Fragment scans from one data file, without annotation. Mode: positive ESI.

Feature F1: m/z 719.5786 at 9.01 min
strong (>30%): 184.0735 578.5231
medium (5-30%): 185.0771 577.5205
weak (<5%): 81.0700 83.0857 86.0965 95.0856 97.1012 109.1013 719.5783

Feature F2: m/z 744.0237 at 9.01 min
strong (>30%): 603.5356
medium (5-30%): 265.2528
weak (<5%): 69.0702 81.0700 83.0857 95.0857 97.1013 109.1014 121.1013 135.1169 247.2422 308.2944 339.2899

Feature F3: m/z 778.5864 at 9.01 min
strong (>30%): 116.1435
medium (5-30%): 184.0735 185.0768 186.0779

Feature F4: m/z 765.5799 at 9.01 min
strong (>30%): 102.1279 164.0085 625.5179
medium (5-30%): 103.1312 120.9661 603.5353 723.4920
weak (<5%): 184.0739

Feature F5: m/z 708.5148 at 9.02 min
strong (>30%): 495.2694 551.3284 607.3941 663.4511
medium (5-30%): 66.8950 260.7860 344.8685 491.7647 495.3301 587.3707

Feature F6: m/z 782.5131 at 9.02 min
strong (>30%): 118.1232 179.9824 184.0738 641.5485 782.5183
medium (5-30%): 70.0546 146.9819 170.9424 195.9696 239.0790 520.4995 739.4688

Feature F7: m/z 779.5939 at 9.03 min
strong (>30%): 116.1435
medium (5-30%): 117.1470
weak (<5%): 74.0965 184.0737 185.0771 740.5864

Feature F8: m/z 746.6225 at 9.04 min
strong (>30%): 184.0735 605.5421
medium (5-30%): 266.2563 603.5352 604.5386
weak (<5%): 69.0701 81.0700 83.0857 95.0856 97.1012 109.1014 121.1012 185.0774 265.2529

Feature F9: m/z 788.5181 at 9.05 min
strong (>30%): 184.0736
medium (5-30%): 185.0771 186.0781
weak (<5%): 86.0966

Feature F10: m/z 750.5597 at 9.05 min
strong (>30%): 88.1123
medium (5-30%): 184.0736
weak (<5%): 185.0773

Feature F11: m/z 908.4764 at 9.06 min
strong (>30%): 788.5171
medium (5-30%): 908.4719
weak (<5%): 232.2717 425.9580

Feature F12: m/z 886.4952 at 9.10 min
strong (>30%): 788.5204
medium (5-30%): 217.0296 562.5383 707.5035
weak (<5%): 85.0832 96.0798 330.8636 685.3133

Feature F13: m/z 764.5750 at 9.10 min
strong (>30%): 102.1279

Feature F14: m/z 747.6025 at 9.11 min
strong (>30%): 184.0735
medium (5-30%): 185.0772 186.0778 606.5444 747.5971

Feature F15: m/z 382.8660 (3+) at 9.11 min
strong (>30%): 164.9301 266.8785 284.8891
medium (5-30%): 142.9484 244.8966 262.9074 346.8452 364.8549
weak (<5%): 91.3746

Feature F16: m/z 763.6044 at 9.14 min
strong (>30%): 184.0735
medium (5-30%): 102.1278 185.0772

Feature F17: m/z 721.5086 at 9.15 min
strong (>30%): 184.0735
medium (5-30%): 59.0608 185.0771

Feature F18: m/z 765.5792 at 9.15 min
strong (>30%): 102.1279
medium (5-30%): 103.1312 164.0083 184.0738 625.5168
weak (<5%): 120.9658 185.0769

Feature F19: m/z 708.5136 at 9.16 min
strong (>30%): 495.2659 551.3294 607.3917 663.4576
medium (5-30%): 186.9544 245.1331 479.2041 541.0008

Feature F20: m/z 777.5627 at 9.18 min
strong (>30%): 184.0735 185.0771
medium (5-30%): 186.0780 385.2734 386.2764
weak (<5%): 86.0967 393.2965 535.8520

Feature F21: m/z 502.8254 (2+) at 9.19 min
strong (>30%): 88.1122 284.8887 386.8367 404.8484
medium (5-30%): 97.7750 108.0338 164.9303 264.2699 266.8787 306.8716 368.8280
weak (<5%): 89.8872 108.1842 112.8099

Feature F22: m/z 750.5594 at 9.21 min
strong (>30%): 88.1123
weak (<5%): 184.0741 186.0792

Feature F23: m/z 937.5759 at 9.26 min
strong (>30%): 286.9907 937.5763
medium (5-30%): 171.9299 203.8632 235.8454 296.7809

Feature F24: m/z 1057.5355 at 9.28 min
strong (>30%): 286.9900 937.5775
medium (5-30%): 87.9467 270.7312 353.9944 453.9462 511.0664 709.6257

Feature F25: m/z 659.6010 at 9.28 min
strong (>30%): 659.5986
medium (5-30%): 81.0700 83.0858 95.9688 112.1223 206.9966 225.1029 343.8065 511.6776

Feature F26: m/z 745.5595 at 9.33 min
strong (>30%): 184.0735
medium (5-30%): 604.5391

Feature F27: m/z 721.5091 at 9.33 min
strong (>30%): 184.0735
medium (5-30%): 59.0608 185.0777

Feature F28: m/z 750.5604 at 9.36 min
strong (>30%): 88.1122
medium (5-30%): 184.0731

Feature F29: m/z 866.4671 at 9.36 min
strong (>30%): 746.5081
medium (5-30%): 184.0738 389.7351
weak (<5%): 301.7181 498.2166 577.4644

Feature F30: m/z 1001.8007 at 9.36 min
strong (>30%): 1001.7959
medium (5-30%): 138.7721 397.9632 455.6409 775.9062

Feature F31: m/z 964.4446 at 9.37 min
strong (>30%): 746.5061
medium (5-30%): 77.8148 78.4661 79.4413 91.3742 94.7117 131.3060 179.3814 382.6128 866.4589

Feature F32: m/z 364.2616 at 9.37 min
strong (>30%): 266.2845 364.2615
medium (5-30%): 91.3675
weak (<5%): 58.2049 63.5125 69.8029 92.8380 186.9031

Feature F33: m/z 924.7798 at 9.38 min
strong (>30%): 65.9481 76.0991 81.0703 172.1868 248.8418 279.2685 432.7264 494.5113 510.9867 518.4831 586.4923

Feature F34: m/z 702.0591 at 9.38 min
strong (>30%): 339.2896
medium (5-30%): 311.2582 364.2612
weak (<5%): 69.0700 81.0700 83.0855 95.0856 97.1013 109.1014 121.1013 135.1169 265.2527 266.2843 279.2685

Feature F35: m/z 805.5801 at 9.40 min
strong (>30%): 805.5773
medium (5-30%): 142.9858 156.8171 221.9425

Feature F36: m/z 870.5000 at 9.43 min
strong (>30%): 772.5227
medium (5-30%): 88.1123 91.3666
weak (<5%): 65.2350 72.1182 94.5695 95.7722 111.3609 186.5170 472.9923

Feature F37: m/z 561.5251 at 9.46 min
strong (>30%): 71.0605 74.9114 121.1012 135.1158 168.8259 220.1778 224.9336 456.9586

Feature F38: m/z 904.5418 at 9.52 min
strong (>30%): 601.5180 725.5043 784.5831
medium (5-30%): 86.0967 146.9818 186.8687 254.9368 301.3263 491.7932 632.3596 752.3885

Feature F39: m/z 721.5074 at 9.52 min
strong (>30%): 59.0608 184.0735
medium (5-30%): 185.0767
weak (<5%): 59.0382 109.8756 273.1383 332.9317

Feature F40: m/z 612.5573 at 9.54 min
strong (>30%): 62.7053 68.7816 88.1121 91.4853 167.6014

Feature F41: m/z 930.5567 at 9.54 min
strong (>30%): 146.9817 751.5229 810.5979
medium (5-30%): 86.0967 459.9477 493.7545 504.9825 522.9369 534.2549 541.2484 566.5276 576.8413 627.5289

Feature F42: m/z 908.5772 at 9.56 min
strong (>30%): 146.9819 627.5264 751.5189 810.5909
medium (5-30%): 72.0189 86.0966 129.9670 155.0098 198.1587 327.9477

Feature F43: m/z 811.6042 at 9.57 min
strong (>30%): 184.0735
weak (<5%): 86.0965 146.9819 628.5374 752.5317

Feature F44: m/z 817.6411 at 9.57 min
strong (>30%): 184.0735
medium (5-30%): 185.0771 186.0782 633.5815
weak (<5%): 817.6298

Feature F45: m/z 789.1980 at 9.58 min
strong (>30%): 184.0735
medium (5-30%): 185.0769
weak (<5%): 86.0965

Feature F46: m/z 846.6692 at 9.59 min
strong (>30%): 184.0736
medium (5-30%): 661.6024 788.6171

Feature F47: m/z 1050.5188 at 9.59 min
strong (>30%): 627.5318 751.5251 810.6026
medium (5-30%): 86.0964 146.9818 181.2230 419.8496 463.0894 875.9358

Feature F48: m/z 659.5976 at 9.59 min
strong (>30%): 91.3745 659.5932
medium (5-30%): 53.5236 54.5879 57.6055 80.3127 95.8292 142.6691 184.7332 283.3571 340.5481 356.8881 406.6003 536.3546

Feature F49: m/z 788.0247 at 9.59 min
strong (>30%): 184.0734

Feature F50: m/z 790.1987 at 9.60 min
strong (>30%): 184.0735
medium (5-30%): 185.0770
weak (<5%): 86.0965 186.0778

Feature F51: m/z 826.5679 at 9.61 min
strong (>30%): 184.0735
medium (5-30%): 86.0967 96.9306 134.9064 162.9564 209.0521 268.0146 462.7889 767.4942
weak (<5%): 68.0695 90.0536 133.9554 540.9769

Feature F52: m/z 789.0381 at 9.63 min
strong (>30%): 184.0735
weak (<5%): 86.0965 185.0770

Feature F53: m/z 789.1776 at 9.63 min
strong (>30%): 184.0735
weak (<5%): 86.0965 185.0770

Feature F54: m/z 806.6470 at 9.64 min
strong (>30%): 262.2526 626.5848
medium (5-30%): 67.0941 85.8841 156.9940 184.0737 325.0289 343.2925 381.7621 443.8647 469.7570 561.7842 587.2714

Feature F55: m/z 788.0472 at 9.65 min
strong (>30%): 184.0734

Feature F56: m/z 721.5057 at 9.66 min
strong (>30%): 59.0608 184.0738
medium (5-30%): 185.0777 272.9263 456.0523
weak (<5%): 189.0916 262.8158 662.8430

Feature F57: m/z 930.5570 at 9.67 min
strong (>30%): 146.9820 627.5333 751.5274 810.5974
medium (5-30%): 64.9693 77.0917 86.0964 152.8773 197.1054 605.5542 633.2200

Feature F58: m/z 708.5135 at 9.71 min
strong (>30%): 551.3279 607.3875 663.4513
medium (5-30%): 61.0274 148.0863 257.1468 495.2649 541.2194 553.9125

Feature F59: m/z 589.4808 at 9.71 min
strong (>30%): 91.3746 589.4735
medium (5-30%): 65.4113 67.4217 87.4995 113.8153 143.7643 171.3503 199.4355 212.0317 216.5325 352.0507
weak (<5%): 69.5805

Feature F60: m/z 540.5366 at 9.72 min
strong (>30%): 540.5345
medium (5-30%): 133.0857 148.0412 165.8288 311.2931 329.3690 397.0771 530.6422
weak (<5%): 135.9867

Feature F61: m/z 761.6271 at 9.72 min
strong (>30%): 184.0735
medium (5-30%): 185.0769

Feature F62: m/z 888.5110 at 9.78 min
strong (>30%): 790.5342
weak (<5%): 462.5342 504.8003 788.2462 791.5334 852.3020

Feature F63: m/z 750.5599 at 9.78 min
strong (>30%): 88.1122
medium (5-30%): 184.0732 609.5615

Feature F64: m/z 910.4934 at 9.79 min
strong (>30%): 790.5336
weak (<5%): 70.8917 167.9799 267.0020 414.7149

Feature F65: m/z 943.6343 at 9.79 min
strong (>30%): 943.6327
medium (5-30%): 102.0453 445.8107 655.6710

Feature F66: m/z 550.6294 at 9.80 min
strong (>30%): 550.6292
weak (<5%): 214.8900

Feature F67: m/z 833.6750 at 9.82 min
strong (>30%): 88.1123 605.5502
medium (5-30%): 228.7760 594.8753 654.9320
weak (<5%): 77.9703

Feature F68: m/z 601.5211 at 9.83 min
strong (>30%): 89.0600 133.0861 601.5174
medium (5-30%): 202.0448 246.7725 289.2854 502.2945 526.6364

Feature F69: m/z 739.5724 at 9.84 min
strong (>30%): 739.5704
weak (<5%): 72.0831 75.0327 75.0432 130.9485 136.9387 194.9659 264.2699 398.4736 434.1534

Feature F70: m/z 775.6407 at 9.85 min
strong (>30%): 59.0608 184.0735
medium (5-30%): 634.5739
weak (<5%): 633.5665

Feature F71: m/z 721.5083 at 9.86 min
strong (>30%): 59.0607 184.0732
medium (5-30%): 52.9077 87.9028 98.8943 219.9601 606.5601

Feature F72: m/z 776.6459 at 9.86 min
strong (>30%): 184.0735
medium (5-30%): 59.0608
weak (<5%): 60.0812 86.0964

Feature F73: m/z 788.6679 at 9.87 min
strong (>30%): 184.0736

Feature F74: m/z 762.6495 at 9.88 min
strong (>30%): 184.0735
medium (5-30%): 185.0770 313.2736 537.5239

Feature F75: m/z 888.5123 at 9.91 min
strong (>30%): 790.5351
medium (5-30%): 116.9909 286.8127 532.9530

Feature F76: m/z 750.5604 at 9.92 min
strong (>30%): 88.1123
weak (<5%): 184.0732

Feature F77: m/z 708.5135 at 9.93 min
strong (>30%): 495.2645 551.3287 607.3953 663.4507
medium (5-30%): 53.9759 59.0497 114.8763 152.0514 169.9928 192.0901 341.2269 628.0974

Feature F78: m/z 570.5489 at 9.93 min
strong (>30%): 570.5481
medium (5-30%): 57.0704 69.0700 71.0861 81.0698 85.1014 95.0858 133.0866 425.9030 481.7692 482.3466

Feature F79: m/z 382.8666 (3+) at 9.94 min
strong (>30%): 164.9302 266.8784 284.8890
medium (5-30%): 142.9484 262.9073
weak (<5%): 244.8961 346.8450 364.8547 382.8639

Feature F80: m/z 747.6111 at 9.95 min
strong (>30%): 184.0736 606.5541
medium (5-30%): 185.0773 605.5468
weak (<5%): 81.0703 95.0861 222.9543 265.2531

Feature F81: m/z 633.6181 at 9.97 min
strong (>30%): 50.0077 327.8060 428.0363 438.2404 544.1669

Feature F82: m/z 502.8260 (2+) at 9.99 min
strong (>30%): 284.8894 386.8375 404.8480
medium (5-30%): 88.1123 164.9297 266.8786 306.8712 368.8270
weak (<5%): 345.9039 455.3818 512.2843 523.8994 852.9483

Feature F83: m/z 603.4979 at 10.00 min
strong (>30%): 603.4968
medium (5-30%): 406.8140
weak (<5%): 64.8974 101.1192 243.1086 249.2684 255.1056 276.1389 391.0446 482.9786 488.4915 527.9734

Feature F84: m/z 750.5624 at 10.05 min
strong (>30%): 88.1122 184.0735
medium (5-30%): 185.0769 186.0785

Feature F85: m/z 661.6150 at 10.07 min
strong (>30%): 661.6163
medium (5-30%): 150.0632 219.0380 255.0291 340.2268 569.8494 608.8405

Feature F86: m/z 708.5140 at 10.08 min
strong (>30%): 551.3281 607.3879 663.4490
medium (5-30%): 50.0014 59.0496 112.0708 128.9657 200.9453 419.7306 464.2650 495.2644 523.4033 540.9734 611.2950

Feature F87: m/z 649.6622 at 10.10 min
strong (>30%): 649.6609
medium (5-30%): 57.0803 67.0253 86.9218 87.9409 97.8944 166.1229 175.1629 184.1334 228.9654 307.3167 474.5245 506.2700 541.8295

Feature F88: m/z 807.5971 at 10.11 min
strong (>30%): 807.5966
medium (5-30%): 184.0736 357.9898 497.3073
weak (<5%): 144.8707 706.1215

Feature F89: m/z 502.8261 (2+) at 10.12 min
strong (>30%): 284.8892 386.8380 404.8480
medium (5-30%): 88.1123 91.3744 164.9297 266.8781 306.8698 368.8246
weak (<5%): 493.4601

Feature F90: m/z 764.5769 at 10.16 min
strong (>30%): 102.1279
medium (5-30%): 547.1322 732.4632 751.6517
weak (<5%): 74.1058 164.0255 196.9535 267.7986 365.0351 505.1020

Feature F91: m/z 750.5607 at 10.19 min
strong (>30%): 88.1122 184.0734
medium (5-30%): 185.0775
weak (<5%): 186.0775

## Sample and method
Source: Homo sapiens
Mass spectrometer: Thermo Q Exactive Orbitrap
Extract: butanol-methanol 1:1
Material: prostate cancer cells
Strain: 22Rv1
Genotype: THEM6 knockout 1 (CRISPR)
This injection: chromatography: Reversed phase; Acquity CSH C18 (100 x 2.1mm, 1.7um); condition: 22rv1_T6_KO1
Title: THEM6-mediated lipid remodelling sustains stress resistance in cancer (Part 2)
